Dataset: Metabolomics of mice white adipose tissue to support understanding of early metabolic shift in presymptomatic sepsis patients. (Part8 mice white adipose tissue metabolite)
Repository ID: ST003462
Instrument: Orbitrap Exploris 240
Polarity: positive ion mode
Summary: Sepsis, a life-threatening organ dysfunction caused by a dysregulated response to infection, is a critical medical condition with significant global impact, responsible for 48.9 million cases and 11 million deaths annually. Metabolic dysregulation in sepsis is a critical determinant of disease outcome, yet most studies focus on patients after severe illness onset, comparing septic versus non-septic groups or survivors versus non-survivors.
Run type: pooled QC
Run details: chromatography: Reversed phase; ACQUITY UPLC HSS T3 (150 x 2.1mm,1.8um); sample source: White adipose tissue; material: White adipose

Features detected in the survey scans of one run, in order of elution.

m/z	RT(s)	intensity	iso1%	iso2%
776.574	640	1.1e5	-	-
319.284	640	8.4e4	-	-
363.311	640	7.6e4	-	-
579.362	640	8.0e4	-	-
380.337	641	1.4e5	-	-
243.195	642	7.4e4	-	-
727.450	642	1.9e5	95	-
343.296	642	7.1e4	-	-
261.221	643	2.0e5	-	-
401.337	643	1.9e5	-	-
457.350	643	1.6e5	-	-
279.232	643	1.4e5	-	-
679.341	643	9.7e4	-	-
397.271	643	7.9e4	-	-
469.296	643	7.3e4	-	-
183.174	643	7.3e4	-	-
135.102	643	7.1e4	-	-
536.390	643	7.0e4	-	-
452.395	644	8.4e5	29	-
532.351	644	7.9e5	25	-
705.437	644	2.6e5	93	-
559.289	644	1.6e5	-	-
174.962	644	8.3e4	-	-
285.298	644	8.2e4	-	-
313.310	644	7.7e4	-	-
163.075	644	7.4e4	-	-
689.525	644	1.1e5	-	-
315.134	644	7.4e4	-	-
645.500	645	1.5e5	-	-
716.437	645	8.6e4	-	-
225.185	645	7.2e4	-	-
661.411	646	5.7e5	75	-
683.424	646	4.0e5	82	-
483.377	646	9.9e4	-	-
354.270	646	9.2e4	-	-
600.468	647	4.7e5	35	-
112.039	648	8.1e4	-	-
649.303	648	8.6e4	-	-
440.267	648	7.3e4	-	-
253.180	648	7.2e4	-	-
639.398	649	7.1e5	71	-
369.428	649	1.0e5	-	-
491.309	649	8.6e4	-	-
529.382	649	7.3e4	-	-
207.159	649	7.1e4	-	-
513.418	650	1.7e5	-	-
496.421	650	8.7e5	26	-
576.378	650	3.7e5	26	-
143.107	650	7.4e4	-	-
617.385	651	7.2e5	74	-
503.887	651	3.1e5	-	-
507.369	651	1.3e5	-	-
701.409	651	1.2e5	-	-
336.260	651	8.2e4	-	-
127.075	651	7.2e4	-	-
336.326	652	3.4e5	-	-
319.284	652	1.0e5	-	-
716.516	652	9.8e4	-	-
565.855	652	9.2e4	-	-
624.443	652	8.4e4	-	-
472.780	652	8.0e4	-	-
199.133	652	7.0e4	-	-
468.390	652	5.4e5	23	-
368.425	652	3.3e5	-	-
485.356	652	1.3e5	-	-
543.842	652	7.8e4	-	-
424.363	653	3.3e5	-	-
504.389	653	1.9e5	-	-
631.393	653	8.6e4	-	-
99.080	653	8.1e4	-	-
291.195	653	7.8e4	-	-
257.248	653	7.3e4	-	-
602.430	653	7.0e4	-	-
463.342	654	2.0e5	52	-
358.308	654	1.0e5	-	-
580.416	654	9.7e4	-	-
535.335	654	8.7e4	-	-
363.310	654	7.7e4	-	-
70.073	654	7.6e4	-	-
672.490	654	1.7e5	-	-
518.812	654	8.5e4	-	-
441.330	655	2.1e5	46	-
291.232	655	9.1e4	-	-
558.403	655	8.6e4	-	-
244.191	655	9.8e4	-	-
670.233	656	7.7e4	-	-
628.463	657	1.7e5	-	-
820.600	657	1.2e5	-	-
183.138	657	7.6e4	-	-
399.358	657	5.1e5	23	-
540.447	657	4.3e5	35	-
620.404	657	2.2e5	-	-
691.350	657	1.9e5	-	-
694.496	657	1.8e5	-	-
421.340	657	1.3e5	-	-
253.180	657	8.2e4	-	-
776.573	658	2.0e5	-	-
249.206	658	8.8e4	-	-
397.304	658	8.2e4	-	-
504.890	658	7.7e4	-	-
144.983	658	7.2e4	-	-
584.437	659	1.9e5	-	-
468.290	659	1.1e5	-	-
536.390	659	9.9e4	-	-
255.158	659	8.6e4	-	-
193.143	659	7.6e4	-	-
548.452	659	7.5e4	-	-
67.054	659	7.0e4	-	-
323.916	659	7.0e4	-	-
529.332	659	8.0e5	65	-
144.102	659	7.3e4	-	-
88.039	659	7.2e4	-	-
359.243	659	7.1e4	-	-
732.547	660	3.3e5	48	-
684.297	660	1.2e5	-	-
514.376	660	1.0e5	67	-
492.364	660	1.0e5	-	-
109.065	660	8.8e4	-	-
469.295	660	8.6e4	-	-
402.358	660	7.3e4	-	-
678.338	661	4.7e5	-	-
507.319	661	6.3e5	64	-
688.521	661	4.1e5	45	-
237.221	661	1.9e5	-	-
664.427	661	1.5e5	-	-
461.363	661	1.0e5	-	-
200.128	661	9.3e4	-	-
277.214	661	8.5e4	-	-
243.195	661	8.2e4	-	-
213.185	661	7.4e4	-	-
253.214	662	6.3e5	16	-
255.232	662	3.9e5	-	-
584.473	662	2.3e5	-	-
242.248	662	9.2e4	-	-
98.079	662	7.9e4	-	-
470.351	662	7.7e4	-	-
135.117	663	7.6e4	-	-
683.293	663	7.1e5	-	-
644.494	663	6.3e5	33	-
485.306	663	3.8e5	21	-
85.101	663	8.4e4	-	-
315.134	663	7.8e4	-	-
564.359	663	7.3e4	-	-
112.039	663	7.1e4	-	-
699.267	664	3.2e5	-	-
952.578	664	2.3e5	55	-
496.385	664	1.5e5	-	-
115.039	664	1.3e5	-	-
716.515	664	9.4e4	-	-
587.868	664	8.2e4	-	-
193.122	664	7.6e4	-	-
600.468	665	7.1e5	34	-
544.338	665	1.6e5	-	-
463.293	665	1.1e5	86	-
496.340	665	1.0e5	-	-
167.034	665	1.0e5	-	-
286.274	665	9.0e4	-	-
908.551	666	3.4e5	60	-
708.456	666	1.7e5	-	-
628.500	666	1.0e5	-	-
75.811	666	7.7e4	-	-
207.174	666	7.4e4	-	-
415.211	666	7.4e4	-	-
528.768	666	7.2e4	-	-
556.442	667	8.3e5	33	-
672.489	667	1.6e5	-	-
452.358	667	1.2e5	-	-
113.132	667	8.4e4	-	-
109.065	667	8.2e4	-	-
209.190	667	7.6e4	-	-
426.324	667	7.2e4	-	-
358.368	667	2.0e5	-	-
312.363	667	1.8e5	-	-
429.240	667	1.7e5	-	-
700.264	667	1.3e5	-	-
99.080	667	7.6e4	-	-
225.185	667	7.2e4	-	-
864.526	668	3.7e5	62	35
422.327	668	1.4e5	-	-
352.321	668	8.6e4	-	-
197.154	668	7.4e4	-	-
136.990	668	7.4e4	-	-
776.232	669	8.4e4	-	-
143.070	669	7.6e4	-	-
752.482	669	7.4e4	-	-
199.126	669	7.0e4	-	-
249.206	669	8.8e4	-	-
183.138	669	8.1e4	-	-
70.073	669	7.1e4	-	-
686.439	670	1.7e5	-	-
804.487	670	9.5e4	-	-
820.500	671	4.7e5	48	-
71.086	671	2.4e5	-	-
187.133	671	8.1e4	-	-
139.075	671	7.0e4	-	-
292.285	671	3.8e5	-	-
659.287	671	3.3e5	-	-
584.437	671	2.6e5	-	-
297.240	671	2.3e5	-	-
637.305	672	3.0e5	38	-
